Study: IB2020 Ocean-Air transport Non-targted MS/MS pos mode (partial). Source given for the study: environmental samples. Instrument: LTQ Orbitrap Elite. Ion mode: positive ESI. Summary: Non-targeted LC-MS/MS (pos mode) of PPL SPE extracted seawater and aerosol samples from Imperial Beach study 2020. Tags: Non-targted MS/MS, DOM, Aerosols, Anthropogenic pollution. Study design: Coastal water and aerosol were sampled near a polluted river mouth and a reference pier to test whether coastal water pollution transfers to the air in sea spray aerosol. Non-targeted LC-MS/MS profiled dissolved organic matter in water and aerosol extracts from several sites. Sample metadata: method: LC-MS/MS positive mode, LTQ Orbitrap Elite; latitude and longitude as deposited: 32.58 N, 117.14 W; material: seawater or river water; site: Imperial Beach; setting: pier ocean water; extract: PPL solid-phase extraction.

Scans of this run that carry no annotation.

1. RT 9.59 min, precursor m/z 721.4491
59.033[66], 60.925[71], 97.069[100], 133.990[63], 149.137[62], 174.194[62], 240.955[67], 422.437[74], 447.911[68]

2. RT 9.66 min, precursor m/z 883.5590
883.556[100], 883.704[4], 883.769[4]

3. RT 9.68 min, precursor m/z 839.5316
839.529[100], 839.663[3], 839.728[3]

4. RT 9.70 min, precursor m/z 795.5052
795.503[100]

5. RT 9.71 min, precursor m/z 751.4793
751.477[100], 751.646[3]

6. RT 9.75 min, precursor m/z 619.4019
619.400[100]

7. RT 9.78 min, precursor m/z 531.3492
531.348[100]

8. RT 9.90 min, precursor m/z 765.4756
70.925[74], 78.064[69], 101.119[70], 107.078[71], 125.881[100], 127.149[70], 276.276[77], 435.238[78], 456.024[81], 521.944[72], 552.124[79], 557.357[70], 693.413[69]

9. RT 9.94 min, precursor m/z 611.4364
133.088[2], 227.199[5], 241.216[7], 323.085[5], 367.112[9], 411.137[49], 443.335[4], 469.348[10], 487.360[4], 513.374[2], 531.384[100], 593.341[8]

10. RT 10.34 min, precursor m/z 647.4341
66.087[15], 102.042[18], 133.921[17], 135.085[17], 199.065[19], 254.962[16], 283.133[17], 303.152[17], 334.369[17], 428.480[17], 431.452[17], 470.990[19], 613.426[100], 630.239[28]

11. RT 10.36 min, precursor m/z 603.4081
602.400[23], 603.444[100]

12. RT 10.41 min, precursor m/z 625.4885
71.085[91], 73.928[41], 89.059[70], 99.935[42], 221.993[42], 281.246[100], 282.250[74], 489.381[41], 556.035[41]

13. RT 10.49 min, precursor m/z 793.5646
793.562[100]

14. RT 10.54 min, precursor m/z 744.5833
104.107[100]

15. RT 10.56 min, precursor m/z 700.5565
699.462[22], 700.465[100], 700.617[3]

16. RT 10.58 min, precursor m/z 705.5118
705.509[100], 705.662[3]

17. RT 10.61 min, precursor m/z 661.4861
661.484[100]

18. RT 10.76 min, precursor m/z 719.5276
719.509[100], 719.671[3]

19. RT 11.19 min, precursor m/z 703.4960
703.520[100], 703.681[3]

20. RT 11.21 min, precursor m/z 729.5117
729.509[100], 729.619[3], 729.670[4]

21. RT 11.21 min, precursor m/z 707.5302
52.020[76], 59.914[74], 81.108[81], 82.032[87], 90.884[92], 129.096[87], 139.940[94], 164.873[85], 170.944[83], 187.119[85], 377.060[97], 419.311[100], 630.473[84], 671.563[92]

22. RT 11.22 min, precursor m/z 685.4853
685.483[100]

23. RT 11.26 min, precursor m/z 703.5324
703.531[100]

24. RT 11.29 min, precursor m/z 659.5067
659.504[100]

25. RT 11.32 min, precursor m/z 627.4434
627.442[100]

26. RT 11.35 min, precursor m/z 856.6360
89.059[2], 95.885[2], 164.962[2], 199.168[94], 200.171[6], 227.200[100], 228.203[9], 483.216[2]

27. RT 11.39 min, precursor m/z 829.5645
61.960[1], 121.938[1], 152.847[1], 170.951[1], 171.930[1], 245.932[1], 249.877[1], 251.093[1], 346.960[1], 426.125[1], 428.310[1], 457.691[1], 466.054[1], 475.908[1], 613.604[1], 636.016[1], 670.724[1], 829.561[100]

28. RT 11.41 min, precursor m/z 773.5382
573.357[1], 773.535[100]

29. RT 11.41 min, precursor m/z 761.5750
61.938[1], 65.082[1], 83.071[1], 104.918[1], 151.848[1], 297.280[1], 305.094[1], 330.902[1], 376.747[1], 419.385[1], 761.572[100]

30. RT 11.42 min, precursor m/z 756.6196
71.085[41], 78.004[36], 82.108[44], 85.101[67], 106.956[42], 119.048[38], 249.179[37], 257.190[46], 311.290[100], 354.660[48], 457.907[49], 490.117[37], 502.232[42], 549.630[39], 706.185[46], 751.406[44]

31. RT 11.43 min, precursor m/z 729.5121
529.333[1], 729.509[100]

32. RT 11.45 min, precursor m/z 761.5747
111.886[1], 122.981[1], 126.881[1], 141.830[1], 146.060[1], 155.985[1], 158.104[1], 271.308[1], 303.115[1], 314.794[1], 323.936[1], 333.239[1], 419.744[2], 421.022[1], 503.477[1], 548.927[1], 552.953[1], 761.572[100]

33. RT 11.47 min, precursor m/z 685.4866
485.307[1], 685.483[100]

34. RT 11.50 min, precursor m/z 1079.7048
134.167[2], 191.838[3], 233.038[2], 264.147[2], 288.146[2], 330.942[2], 411.861[2], 440.537[2], 479.293[2], 501.299[3], 545.328[2], 585.115[2], 589.350[2], 742.321[2], 776.864[2], 818.967[2], 938.161[2], 1079.699[100]

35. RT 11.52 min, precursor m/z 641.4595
641.458[100]

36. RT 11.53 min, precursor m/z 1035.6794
71.929[1], 84.909[1], 126.961[1], 128.950[1], 173.127[1], 220.143[1], 227.128[2], 372.893[1], 408.314[1], 457.277[3], 470.845[1], 644.278[1], 934.332[2], 1035.677[100]

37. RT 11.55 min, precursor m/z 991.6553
90.116[1], 94.970[1], 106.998[1], 163.898[1], 164.973[1], 385.679[1], 419.931[1], 433.692[1], 457.277[2], 478.586[1], 501.299[3], 549.210[1], 557.432[1], 565.374[1], 590.358[1], 641.258[1], 813.099[1], 991.650[100]

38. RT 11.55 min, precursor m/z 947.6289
56.933[1], 63.938[1], 68.902[1], 74.940[1], 167.100[1], 175.847[1], 183.930[1], 197.232[1], 214.032[1], 291.342[1], 296.972[1], 313.874[1], 396.235[1], 413.248[1], 430.463[1], 788.112[1], 810.335[1], 947.623[100]

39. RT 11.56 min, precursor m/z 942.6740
79.970[6], 80.074[6], 81.908[6], 110.057[6], 124.145[6], 137.079[6], 162.936[6], 165.850[6], 203.825[6], 227.199[100], 249.785[8], 266.317[7], 267.079[6], 299.706[7], 396.895[6], 647.252[6]

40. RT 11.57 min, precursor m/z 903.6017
74.095[1], 79.940[1], 80.083[1], 81.042[1], 88.072[1], 135.147[1], 169.071[1], 286.320[1], 490.403[1], 571.810[1], 573.617[1], 589.356[1], 738.656[1], 809.679[1], 897.151[1], 903.598[100]

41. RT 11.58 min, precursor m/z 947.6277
66.046[1], 149.927[1], 188.160[1], 226.223[1], 269.930[1], 294.258[1], 309.918[1], 459.177[1], 469.746[1], 484.268[1], 501.299[1], 503.312[1], 506.862[1], 729.667[1], 846.493[1], 849.550[1], 919.998[1], 947.626[100]

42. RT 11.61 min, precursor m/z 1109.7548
691.983[1], 1109.748[100]

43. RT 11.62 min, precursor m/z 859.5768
60.949[2], 142.856[2], 168.986[2], 181.230[2], 296.271[2], 327.344[2], 413.246[3], 485.858[2], 746.681[2], 859.573[100]

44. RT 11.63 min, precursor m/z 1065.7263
1065.721[100], 1065.915[4], 1066.004[3]

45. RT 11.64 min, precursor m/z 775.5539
463.250[1], 775.550[100]

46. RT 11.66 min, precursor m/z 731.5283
731.524[100]

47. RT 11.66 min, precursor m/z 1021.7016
1021.695[100], 1021.875[5], 1021.961[4]

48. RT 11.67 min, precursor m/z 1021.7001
1021.696[100], 1021.881[3], 1021.961[3]

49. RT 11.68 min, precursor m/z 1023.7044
1021.695[100], 1021.883[4], 1021.960[4], 1023.701[65]

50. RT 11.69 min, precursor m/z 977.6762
977.670[100], 977.838[5], 977.920[4]

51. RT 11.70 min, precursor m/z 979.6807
977.671[100], 977.839[5], 977.921[4], 979.676[65]

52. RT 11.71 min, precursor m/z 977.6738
977.671[100], 977.841[4], 977.920[4]

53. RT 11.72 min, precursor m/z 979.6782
977.670[100], 977.840[4], 977.920[4], 979.676[70]

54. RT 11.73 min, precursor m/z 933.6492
933.644[100], 933.802[4], 933.878[4]

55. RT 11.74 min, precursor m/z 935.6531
933.644[100], 933.801[4], 933.877[4], 935.650[64]

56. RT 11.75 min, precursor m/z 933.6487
933.644[100], 933.800[5], 933.878[4]

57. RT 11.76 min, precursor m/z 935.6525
933.644[100], 933.801[4], 933.877[4], 935.650[64]

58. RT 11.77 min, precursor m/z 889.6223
889.619[100], 889.766[4], 889.836[4]

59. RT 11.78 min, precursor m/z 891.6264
889.617[100], 889.764[4], 889.834[4], 891.623[76]

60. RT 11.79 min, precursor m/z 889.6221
889.618[100], 889.835[3]

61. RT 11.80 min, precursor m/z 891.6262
889.618[100], 891.624[76]

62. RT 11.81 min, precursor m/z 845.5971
845.592[100]

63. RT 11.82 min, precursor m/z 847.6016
845.592[100], 845.729[5], 845.794[4], 847.598[71]

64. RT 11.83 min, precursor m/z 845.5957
845.592[100]

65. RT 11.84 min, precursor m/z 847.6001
845.592[100], 845.728[4], 845.793[4], 847.598[78]

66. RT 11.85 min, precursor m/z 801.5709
801.566[100]

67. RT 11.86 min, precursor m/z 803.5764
801.567[100], 803.573[91]

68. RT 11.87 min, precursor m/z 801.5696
801.566[100]

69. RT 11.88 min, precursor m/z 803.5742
801.566[100], 801.693[3], 803.572[96]

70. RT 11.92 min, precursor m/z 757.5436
557.361[1], 757.540[100]

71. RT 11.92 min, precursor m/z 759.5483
757.540[62], 759.546[100]

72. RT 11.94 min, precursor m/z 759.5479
757.541[78], 759.547[100]

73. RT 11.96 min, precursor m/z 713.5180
713.515[100]

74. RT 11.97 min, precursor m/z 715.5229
713.514[38], 715.520[100]
